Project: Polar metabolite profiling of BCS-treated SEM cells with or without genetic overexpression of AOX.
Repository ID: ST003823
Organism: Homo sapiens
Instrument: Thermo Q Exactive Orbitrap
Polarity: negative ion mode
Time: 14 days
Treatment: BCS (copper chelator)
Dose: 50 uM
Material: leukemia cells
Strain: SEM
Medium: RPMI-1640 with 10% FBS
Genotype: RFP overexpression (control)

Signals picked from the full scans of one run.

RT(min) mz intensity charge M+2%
12.31 633.924 1.4e5 - -
12.31 617.946 1.2e5 1 14
12.31 94.996 1.2e5 - -
12.31 528.963 1.1e5 - -
12.33 198.002 8.0e5 - -
12.33 154.002 5.4e5 - -
12.33 197.908 4.6e5 - -
12.33 247.009 3.5e5 - -
12.33 284.267 2.7e5 - -
12.33 396.001 2.2e5 - -
12.33 371.066 2.1e5 - -
12.33 604.070 1.9e5 - -
12.33 364.991 1.7e5 - -
12.33 368.999 1.1e5 - -
12.33 268.991 1.1e5 - -
12.36 124.994 5.9e5 - -
12.36 197.960 3.8e5 - -
12.36 167.989 3.4e5 - -
12.36 481.977 3.3e5 - -
12.36 98.490 2.8e5 - -
12.36 154.005 2.7e5 - -
12.36 152.997 2.5e5 - -
12.36 209.030 2.4e5 - -
12.36 241.217 2.2e5 - -
12.36 333.047 1.8e5 - -
12.36 409.044 1.7e5 - -
12.36 503.946 9.3e4 - -
12.38 185.082 2.2e5 - -
12.38 250.144 1.6e5 - -
12.38 123.009 1.6e5 - -
12.38 124.998 1.4e5 - -
12.38 290.967 1.0e5 - -
12.38 237.966 9.7e4 - -
12.38 459.905 6.6e4 - -
12.38 289.028 6.6e4 - -
12.41 113.024 1.4e5 - -
12.41 251.470 1.4e5 - -
12.41 259.961 1.3e5 - -
12.41 547.036 1.3e5 - -
12.41 130.023 1.2e5 - -
12.41 238.870 9.5e4 - -
12.41 236.997 9.3e4 - -
12.41 241.145 8.4e4 - -
12.41 278.998 8.1e4 - -
12.41 291.160 7.7e4 - -
12.41 337.041 6.8e4 - -
12.41 380.052 6.7e4 - -
12.41 373.063 5.7e4 - -
12.43 143.108 9.8e5 - -
12.43 326.061 4.9e5 - -
12.43 381.048 1.9e5 - -
12.43 525.054 1.5e5 1 -
12.43 139.023 1.3e5 - -
12.43 287.071 1.2e5 1 -
12.43 609.168 1.2e5 1 -
12.43 288.917 1.2e5 - -
12.43 359.025 1.0e5 - -
12.43 402.047 1.0e5 - -
12.43 276.983 1.0e5 - -
12.43 261.072 6.4e4 - -
12.43 431.030 6.4e4 - -
12.43 349.996 6.2e4 - -
12.43 297.244 6.0e4 - -
12.43 385.063 5.6e4 - -
12.45 354.961 6.1e4 - -
12.46 226.018 8.0e5 1 -
12.46 212.002 6.7e5 - -
12.46 349.042 1.5e5 - -
12.46 158.127 1.2e5 - -
12.46 98.025 1.1e5 - -
12.46 166.040 1.1e5 - -
12.46 234.158 8.2e4 - -
12.46 486.029 6.2e4 - -
12.46 287.040 5.6e4 - -
12.48 286.068 9.9e5 - -
12.48 287.052 8.0e4 - -
12.48 85.029 4.4e5 - -
12.48 159.066 1.6e5 - -
12.48 351.057 1.5e5 - -
12.48 631.149 1.3e5 1 -
12.48 149.010 1.0e5 - -
12.48 177.092 9.8e4 - -
12.48 161.046 9.6e4 - -
12.48 242.176 8.3e4 - -
12.48 327.064 7.9e4 - -
12.48 123.994 7.2e4 - -
12.48 152.035 7.1e4 - -
12.48 257.981 6.6e4 - -
12.48 342.035 6.5e4 - -
12.48 169.016 6.3e4 - -
12.51 131.035 1.8e5 - -
12.51 83.014 1.7e5 - -
12.51 169.087 1.1e5 - -
12.51 185.118 1.1e5 - -
12.51 179.056 1.1e5 - -
12.51 187.098 1.1e5 - -
12.51 122.033 8.4e4 - -
12.51 111.020 6.9e4 - -
12.51 96.960 6.7e4 - -
12.51 235.942 6.6e4 - -
